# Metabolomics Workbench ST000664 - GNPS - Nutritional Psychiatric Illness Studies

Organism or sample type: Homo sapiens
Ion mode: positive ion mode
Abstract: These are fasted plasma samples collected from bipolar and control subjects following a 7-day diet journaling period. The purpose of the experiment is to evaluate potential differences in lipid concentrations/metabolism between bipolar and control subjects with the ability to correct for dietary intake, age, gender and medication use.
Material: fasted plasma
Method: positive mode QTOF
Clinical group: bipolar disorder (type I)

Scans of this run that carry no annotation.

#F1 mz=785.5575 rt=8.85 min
(184.0730) 65.3
(323.2242) 9.2
(324.2288) 9.6
(325.2303) 7.9
(341.3025) 12.9
(359.3166) 8.2
(380.2460) 4.6
(427.2445) 9.0
(663.5219) 20.7
(664.5212) 13.6
(665.5298) 20.4
(666.5465) 6.8
(723.5366) 9.8
(724.5483) 12.3
(725.5465) 100.0
(725.5805) 11.2
(726.5130) 22.0
(726.5543) 4.7

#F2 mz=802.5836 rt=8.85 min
(117.0383) 1.3
(178.9983) 2.0
(184.0739) 24.0
(185.0765) 4.0
(247.0608) 1.3
(249.2589) 1.2
(267.2693) 7.9
(285.2815) 1.8
(341.3030) 45.5
(359.3138) 67.9
(427.2495) 100.0
(483.3865) 18.4
(607.5674) 1.3
(625.4560) 2.5
(767.5342) 3.9
(784.6954) 1.6
(785.5555) 14.4
(802.5851) 19.5

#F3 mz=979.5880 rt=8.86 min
(116.9664) 1.6
(195.0356) 100.0
(647.5677) 33.7
(785.5432) 12.4
(785.5759) 39.1
(878.7204) 8.7
(921.7050) 24.5
(944.8073) 18.1
(979.5823) 77.2

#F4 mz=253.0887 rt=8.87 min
(59.0637) 41.4
(88.9372) 2.2
(114.9522) 2.6
(116.9686) 63.4
(134.9794) 6.2
(152.9892) 2.5
(195.0369) 100.0
(253.0914) 10.2

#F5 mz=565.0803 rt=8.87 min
(116.9692) 3.4
(195.0369) 26.6
(268.9498) 3.4
(295.0008) 2.0
(310.9982) 5.6
(329.0086) 11.7
(353.0424) 3.1
(371.0529) 100.0
(565.0784) 9.7

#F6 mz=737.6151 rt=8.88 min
(59.0631) 4.1
(407.2577) 2.6
(432.2827) 8.1
(447.2632) 1.3
(454.2659) 2.7
(471.2367) 1.4
(579.5312) 3.1
(579.5627) 3.1
(614.6078) 1.6
(632.6191) 2.4
(638.6387) 5.6
(650.6204) 1.6
(677.4318) 2.5
(684.5695) 2.8
(702.5659) 1.7
(702.5851) 4.5
(720.5840) 6.4
(737.6125) 100.0

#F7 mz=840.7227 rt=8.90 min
(184.0739) 14.9
(195.0374) 3.8
(264.2682) 15.4
(607.5598) 7.3
(628.9734) 4.9
(642.6093) 2.8
(642.6514) 9.8
(647.5703) 5.4
(660.6669) 44.3
(678.6781) 7.3
(699.6579) 12.6
(763.4832) 2.7
(763.4998) 7.9
(781.6227) 3.9
(782.5290) 3.6
(782.5648) 41.1
(805.6859) 4.0
(822.7068) 100.0

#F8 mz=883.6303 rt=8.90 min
(184.0732) 9.9
(185.0749) 3.7
(242.1712) 1.7
(259.0658) 84.8
(542.2041) 2.6
(552.5274) 2.1
(610.4355) 1.7
(643.6087) 5.7
(647.5546) 56.7
(647.6503) 2.3
(767.4739) 3.1
(784.5703) 1.9
(795.5847) 2.5
(823.5050) 10.5
(823.5283) 5.2
(823.5793) 1.9
(825.6970) 2.6
(883.6310) 100.0

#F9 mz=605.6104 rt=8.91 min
(195.0393) 15.0
(217.0166) 100.0
(265.2725) 48.1
(411.0396) 8.2
(411.3940) 5.4

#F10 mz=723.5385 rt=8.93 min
(323.2250) 29.5
(341.2337) 5.4
(379.2494) 3.2
(397.2599) 2.1
(603.5099) 0.5
(607.4951) 1.5
(621.5077) 1.1
(663.5188) 47.0
(681.5252) 0.9
(681.5529) 0.6
(706.4934) 3.0
(721.2286) 0.6
(723.5419) 100.0

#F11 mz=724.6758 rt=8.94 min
(83.0873) 2.5
(100.1134) 37.7
(323.2253) 11.8
(324.2283) 8.5
(341.2341) 2.0
(342.2431) 1.9
(379.2548) 1.0
(380.2569) 1.5
(604.4966) 1.3
(608.5133) 0.5
(632.6348) 0.5
(663.5303) 2.3
(664.5226) 26.9
(682.5368) 1.2
(707.5146) 1.0
(722.3660) 0.7
(724.6754) 100.0

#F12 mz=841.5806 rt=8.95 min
(184.0737) 2.9
(217.0180) 58.7
(647.5558) 100.0
(723.5378) 1.4
(783.5711) 3.3
(841.5789) 85.7
